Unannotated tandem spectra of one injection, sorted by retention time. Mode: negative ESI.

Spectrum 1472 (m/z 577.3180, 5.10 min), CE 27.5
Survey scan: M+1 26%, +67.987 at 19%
465.305 999
96.961 71
91.976 62
577.316 47

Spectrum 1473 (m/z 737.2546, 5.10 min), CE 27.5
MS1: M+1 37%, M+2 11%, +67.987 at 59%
465.304 999
533.293 200
91.976 103

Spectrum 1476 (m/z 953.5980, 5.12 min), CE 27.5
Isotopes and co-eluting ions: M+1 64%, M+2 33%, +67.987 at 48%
465.304 999
953.600 372
91.975 257
96.961 86
465.365 76
803.974 55
393.720 53
341.215 52
530.868 50
895.836 48

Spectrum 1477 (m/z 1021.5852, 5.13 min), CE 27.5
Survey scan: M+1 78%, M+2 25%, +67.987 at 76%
465.305 999
953.601 527
91.977 315
91.972 166
153.809 109
96.961 86
455.914 80

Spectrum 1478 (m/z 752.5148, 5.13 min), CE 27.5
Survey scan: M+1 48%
752.517 999
91.974 315
271.189 119
360.296 93
384.701 82
198.222 75

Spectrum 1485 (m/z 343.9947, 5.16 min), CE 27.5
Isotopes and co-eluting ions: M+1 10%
300.005 999
343.995 540
256.016 330
91.978 255
227.984 193
91.972 135
103.921 98
158.964 96
228.812 88
103.086 80

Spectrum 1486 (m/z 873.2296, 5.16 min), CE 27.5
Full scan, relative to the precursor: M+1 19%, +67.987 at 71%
91.976 999
465.305 850
533.295 370
112.987 234
68.950 189
68.028 163

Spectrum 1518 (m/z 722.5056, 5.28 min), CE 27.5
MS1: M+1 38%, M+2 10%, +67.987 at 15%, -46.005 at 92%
722.502 999
91.973 398
212.164 197
158.048 167
183.181 150
202.169 143
72.088 135

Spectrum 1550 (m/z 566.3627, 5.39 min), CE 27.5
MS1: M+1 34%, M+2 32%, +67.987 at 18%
566.366 999
534.334 552
165.992 495
281.249 315
91.973 308
198.017 254
91.979 245
78.960 224
465.313 157
396.375 149

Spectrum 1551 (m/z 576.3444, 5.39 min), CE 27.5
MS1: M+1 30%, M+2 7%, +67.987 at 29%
508.356 999
140.013 642
91.977 207
351.328 138
356.844 115
410.385 105
349.422 98
140.972 94
376.733 90

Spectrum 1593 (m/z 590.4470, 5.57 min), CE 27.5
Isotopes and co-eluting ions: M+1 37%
590.446 999
350.237 86
365.341 49
91.977 38
522.372 29
91.972 25
239.055 16
449.928 16
59.954 14

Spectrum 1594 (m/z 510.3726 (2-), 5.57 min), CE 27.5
510.372 999
91.975 53
671.605 32
910.194 30
586.840 30
479.607 26
179.624 25
111.078 24
146.339 24
96.008 23

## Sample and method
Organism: Mus musculus
Acquired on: Thermo Q Exactive Orbitrap
This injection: medium: linoleic acid-enriched diet; treatment: dimethyl fumarate; material: blood plasma; sample source: Plasma; diet: LA; chromatography: Reversed phase; Thermo Acclaim C30 (150 x 2.1mm,3um)
Study: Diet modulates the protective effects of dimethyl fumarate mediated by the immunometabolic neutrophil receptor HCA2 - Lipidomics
